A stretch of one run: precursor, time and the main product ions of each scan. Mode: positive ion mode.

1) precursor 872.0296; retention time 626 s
strong (>30%): 575.5027 599.5025
medium (5-30%): 551.5074 573.4851 574.4841 574.5942 576.5103 577.5316 598.4970 601.5013 601.5236 605.5543 855.7404 855.7653
weak (<5%): 263.2354 571.4660 572.5677 574.5087 575.5504 599.5516 603.5385 837.7241 854.7098 854.7400 854.8168 869.9479

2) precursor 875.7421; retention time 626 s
strong (>30%): 575.5024 576.5058 577.5175 578.5208 601.5182 602.5218 858.7645
medium (5-30%): 263.2372 574.4917 580.5355 603.5367 604.5367 840.7552 872.9955
weak (<5%): 239.2362 245.2262 264.2412 265.2528 313.2741 314.2776 339.2910 340.2937 551.5073 552.5072 573.4886 579.5359

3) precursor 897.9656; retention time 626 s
strong (>30%): 551.5002 577.5192 599.5052 601.5216 625.5181 881.7650
medium (5-30%): 269.2243 287.2354 313.2676 339.2899 575.4984 576.5195 579.5351 597.4969 598.4877 600.5092 603.5396 616.6224 863.7398 880.7627
weak (<5%): 203.1812 239.2316 265.2771 367.2982 578.5141 598.6018 605.5552 616.6548 617.6398 618.6337 623.5077 624.5232 627.5425 880.7372 880.8001 880.8763

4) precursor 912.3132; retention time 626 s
strong (>30%): 591.5352 894.8652 912.3179
medium (5-30%): 264.2677 607.8542 608.8594 609.8674 610.8716 611.8778 612.8847 613.5212 614.6209 625.5158 895.7757
weak (<5%): 269.2250 287.2368 339.2891 565.5190 589.5174 599.4983 603.5315 612.6068 613.8930 615.5371 627.5350 639.5330

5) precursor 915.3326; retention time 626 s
strong (>30%): 610.8734 611.8805 915.3354
medium (5-30%): 612.8868 613.8931
weak (<5%): 59.0628 609.8688 614.8934 896.8776 897.8779

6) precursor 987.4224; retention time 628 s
strong (>30%): 905.7559 987.4245
medium (5-30%): 88.1130
weak (<5%): 102.1284 929.7582

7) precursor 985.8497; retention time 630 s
strong (>30%): 102.1276
medium (5-30%): 88.1136 103.1314 153.0976 551.5043 602.5291 604.5194 855.7443 894.8698 925.6757 950.8803
weak (<5%): 103.0852

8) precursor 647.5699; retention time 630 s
strong (>30%): 647.5757
medium (5-30%): 359.2953 369.3506
weak (<5%): 81.0719 121.0964 147.1183 149.1267 159.1130 163.1478 187.1542 193.1937 201.1566 215.1793 217.1885 229.1934 241.1872 243.2069 259.2395 265.2125 269.2201 275.2773 279.2303 291.2376 367.3320 367.3538 371.2997 439.3604 441.2867 463.4605 481.4233 493.4728 591.5958 630.5403

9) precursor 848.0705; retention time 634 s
strong (>30%): 549.4878 551.5040 575.5019
medium (5-30%): 577.5170 603.5327 831.7387
weak (<5%): 313.2716 339.2932 547.4834 548.4875 550.4794 573.4996 574.4845 576.5045 603.5566 787.6647 813.6983 830.7325

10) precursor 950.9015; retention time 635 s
strong (>30%): 577.5201 605.5494 651.5540 677.5688
medium (5-30%): 88.1132 267.2683 603.5378 614.8929 629.5486 645.9402 646.9504 649.5327 882.7604 933.7976
weak (<5%): 89.1157 311.2359 339.2915 645.9690 881.7520

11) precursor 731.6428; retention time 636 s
strong (>30%): 184.0699 731.6334
medium (5-30%): 59.0622 369.3497 714.6022

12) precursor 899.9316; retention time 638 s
strong (>30%): 599.5093 600.4980 601.5195 602.5208 603.5314
medium (5-30%): 339.2794 577.5153 578.5181 579.5319 600.5234 604.5475 627.5399 882.7440 882.7775 883.7576
weak (<5%): 263.2369 265.2647 341.3058 551.5272 575.5054 576.5103 605.5576 616.6244 625.5229 626.5188 629.5550 864.7814 865.7523 881.8719 882.8637

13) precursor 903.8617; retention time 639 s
strong (>30%): 601.5195 602.5230 603.5341 604.5372 605.5511 606.5535 886.7963
medium (5-30%): 578.5233 629.5520 630.5559
weak (<5%): 263.2370 265.2529 339.2908 575.5045 576.5077 577.5197 868.7874 900.9350

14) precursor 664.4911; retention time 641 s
strong (>30%): 369.3510
medium (5-30%): 367.3490 496.2720 608.3897 664.4910
weak (<5%): 161.1311 175.1516 377.2404 551.3200 552.3585 569.3808 629.5182 647.5700 647.7119

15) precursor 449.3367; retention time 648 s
strong (>30%): 59.0614 449.3370
weak (<5%): 102.1257 362.1972

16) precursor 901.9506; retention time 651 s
strong (>30%): 601.5208 602.5185 603.5316 604.5400
medium (5-30%): 577.5179 602.6248 605.5505 628.5369 884.7629 884.7979
weak (<5%): 252.2671 265.2472 575.5281 578.5112 580.5319 599.5026 600.4959 600.5139 600.6008 602.6450 602.6758 604.5038 627.5298 629.5551 866.7902 867.7734 884.9059 885.7720 885.8190

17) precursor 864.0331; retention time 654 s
strong (>30%): 563.5338 564.5433 589.5556 590.5594
medium (5-30%): 565.5432 577.5154 578.5226 591.5503 846.8002
weak (<5%): 603.5359 604.5361

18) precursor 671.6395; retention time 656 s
strong (>30%): 370.3560 371.3577 372.3618 671.6425
medium (5-30%): 369.3537
weak (<5%): 162.1356 175.1503 244.2131 303.2298

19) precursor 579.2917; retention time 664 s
strong (>30%): 301.1404
medium (5-30%): 579.2929

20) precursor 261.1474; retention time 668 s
strong (>30%): 98.9735 139.9990 142.0325 159.0323 200.9215
medium (5-30%): 88.1159 99.9846 102.1253 140.9810 140.9970 141.0045 159.9993 160.0288 160.0467 174.1058 197.9638 201.0599 219.1241 220.0905

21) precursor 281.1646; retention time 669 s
strong (>30%): 149.0235 150.0260 151.0280
medium (5-30%): 206.0901 207.0908 281.1664
weak (<5%): 121.0289 122.0305 123.0321 205.0842

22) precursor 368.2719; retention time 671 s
strong (>30%): 88.1121 89.1150 368.2692
medium (5-30%): 323.3174
weak (<5%): 90.1185 102.1302 199.9605 333.2788

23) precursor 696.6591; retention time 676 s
strong (>30%): 369.3499 581.5449
medium (5-30%): 397.3829 579.5278 696.6555
weak (<5%): 147.1160 149.1312 215.1796 229.1999 243.2081 259.2383 287.2733 327.2296 679.4268

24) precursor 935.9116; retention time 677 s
strong (>30%): 577.5167 578.5227 606.5535 634.5845 635.5972 636.6008 661.6124 662.6165
medium (5-30%): 549.4860 550.4891 605.5493 633.5797 664.6281 690.6448
weak (<5%): 607.5637 608.5657 663.6259 918.8671 932.8996

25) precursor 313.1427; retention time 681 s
strong (>30%): 91.0541 149.0216 313.1440
medium (5-30%): 121.0276 205.0852 239.0700
weak (<5%): 84.0834 105.0283 212.1054 269.0341

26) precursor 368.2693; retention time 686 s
strong (>30%): 88.1121 89.1151 368.2689
medium (5-30%): 90.1189
weak (<5%): 199.9673 323.3096

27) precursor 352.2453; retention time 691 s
strong (>30%): 74.0973 352.2471
weak (<5%): 88.1137

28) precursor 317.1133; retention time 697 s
strong (>30%): 317.1145
medium (5-30%): 256.9677
weak (<5%): 59.0615 88.1124 89.1131 128.9493 197.0489 198.0364 229.0486 233.1349 257.1862 257.2440 258.2512 259.0638 264.2418 282.1086 282.2408 282.2574 299.1605

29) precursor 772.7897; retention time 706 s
strong (>30%): 755.7665 772.7919
medium (5-30%): 413.2646 475.5227
weak (<5%): 97.1001 111.1176 125.1321 184.0719 279.2311 298.2729 301.1393 492.5552 495.2679 517.5068 531.5118 571.6168 643.6439 691.4185 707.4645

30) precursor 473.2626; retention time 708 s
strong (>30%): 413.2632 473.2647
medium (5-30%): 59.0623 301.1382 414.2683
weak (<5%): 88.1140 195.0374 357.1497 378.9207 412.9851

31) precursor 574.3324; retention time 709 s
strong (>30%): 149.0225 205.0849 279.1588
weak (<5%): 296.1869 574.3295

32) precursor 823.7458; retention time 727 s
strong (>30%): 823.7537
medium (5-30%): 523.4641 524.4679 524.4854 549.4804 550.4836 550.5101 552.5175 578.5285 763.5493 763.8381
weak (<5%): 313.2769 522.4681 549.4991 549.5206 551.4996 577.5356 578.4995 579.5284 598.7725 681.2626 719.8795 727.4657 745.5236 745.5622 745.6489 761.8773 763.5247 764.2477 788.6852 788.7894 788.8448 806.7324

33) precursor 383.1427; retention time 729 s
strong (>30%): 301.1410
medium (5-30%): 383.1448

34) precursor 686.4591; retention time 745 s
strong (>30%): 149.0222 279.1586 391.2843
medium (5-30%): 167.0332 205.0859 686.4494
weak (<5%): 113.1323 261.1471 408.3112

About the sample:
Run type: pooled QC
Method: QTOF positive mode
Data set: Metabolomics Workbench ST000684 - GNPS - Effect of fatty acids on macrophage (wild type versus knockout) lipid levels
